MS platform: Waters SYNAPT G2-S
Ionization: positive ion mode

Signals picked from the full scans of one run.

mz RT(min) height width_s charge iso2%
113.0903 0.59 4.3e2 5 - -
460.1931 0.59 3.8e2 9 - -
233.0812 0.60 5.8e2 12 - -
148.9960 0.60 3.1e2 4 - -
246.8614 0.62 4.8e2 10 - -
476.3041 0.62 4.8e2 6 - -
136.0747 0.62 4.4e2 5 - -
279.1565 0.62 4.0e2 8 - -
337.1042 0.62 3.9e2 10 - -
332.3291 0.62 3.5e2 9 - -
451.1716 0.64 6.1e2 8 - -
154.9900 0.64 3.7e2 7 - -
140.0818 0.67 1.6e3 13 - -
167.1290 0.67 1.5e3 15 - -
240.8845 0.67 6.4e2 17 - -
183.1238 0.67 6.2e2 7 - -
220.1183 0.67 6.1e2 8 - -
256.2630 0.67 6.0e2 12 - -
96.0563 0.67 5.2e2 11 - -
171.1239 0.67 5.1e2 13 - -
130.0975 0.67 4.7e2 15 - -
136.9791 0.67 4.3e2 12 - -
962.4090 0.67 3.7e2 16 - -
648.4590 0.67 3.4e2 9 - -
140.1181 0.69 1.7e3 14 - -
166.1335 0.69 1.2e3 13 - -
193.1439 0.69 1.1e3 14 - -
156.1128 0.69 9.8e2 10 - -
107.0602 0.69 6.9e2 21 - -
164.1281 0.69 6.5e2 9 - -
113.0935 0.69 6.1e2 8 - -
124.0504 0.69 5.5e2 20 - -
288.9206 0.69 5.2e2 14 - -
237.1839 0.69 4.3e2 11 - -
164.1017 0.69 3.8e2 11 - -
111.0547 0.69 3.5e2 10 - -
178.1086 0.71 2.1e3 15 - -
175.0975 0.71 1.4e3 13 - -
169.1084 0.71 8.1e2 20 - -
204.1241 0.71 7.3e2 11 - -
156.1497 0.71 6.7e2 12 - -
209.1535 0.71 6.4e2 16 - -
203.1278 0.71 4.6e2 14 - -
277.1787 0.71 3.8e2 10 - -
174.1019 0.71 3.6e2 6 - -
191.1282 0.72 1.1e3 15 - -
222.1706 0.72 6.3e2 22 - -
263.1986 0.72 4.2e2 10 - -
145.1013 0.72 4.1e2 16 - -
138.9722 0.72 3.6e2 10 - -
192.1241 0.74 2.5e3 18 - -
208.1191 0.74 5.5e2 11 - -
99.0919 0.74 5.3e2 12 - -
196.1198 0.74 4.8e2 6 - -
182.1286 0.74 3.6e2 7 - -
178.0965 0.74 3.4e2 10 - -
373.1834 0.74 3.2e2 10 - -
181.1446 0.76 1.6e3 13 - -
206.1397 0.76 7.0e2 10 - -
217.1195 0.76 6.5e2 12 - -
113.0904 0.76 5.6e2 9 - -
205.1437 0.76 5.1e2 7 - -
191.0921 0.76 4.7e2 9 - -
151.1079 0.76 4.5e2 13 - -
93.0450 0.76 4.5e2 9 - -
115.9789 0.76 3.9e2 6 - -
171.1601 0.76 3.4e2 9 - -
196.1552 0.78 1.3e3 15 - -
207.1601 0.78 6.6e2 10 - -
180.1497 0.78 6.0e2 12 - -
126.0662 0.78 5.5e2 14 - -
230.1384 0.78 4.9e2 24 - -
206.1049 0.78 2.8e2 6 - -
98.0713 0.79 1.3e3 16 - -
195.1225 0.79 8.8e2 19 - -
233.1517 0.79 6.5e2 21 - -
139.1065 0.79 6.4e2 16 - -
282.2773 0.79 4.3e2 6 - -
311.2925 0.79 3.1e2 7 - -
483.3691 0.85 4.0e2 8 - -
317.0467 0.85 4.0e2 6 - -
831.6817 0.86 7.0e2 11 - -
209.1883 0.86 2.8e2 5 - -
608.3807 0.88 4.0e2 12 - -
136.0622 0.88 3.1e2 9 - -
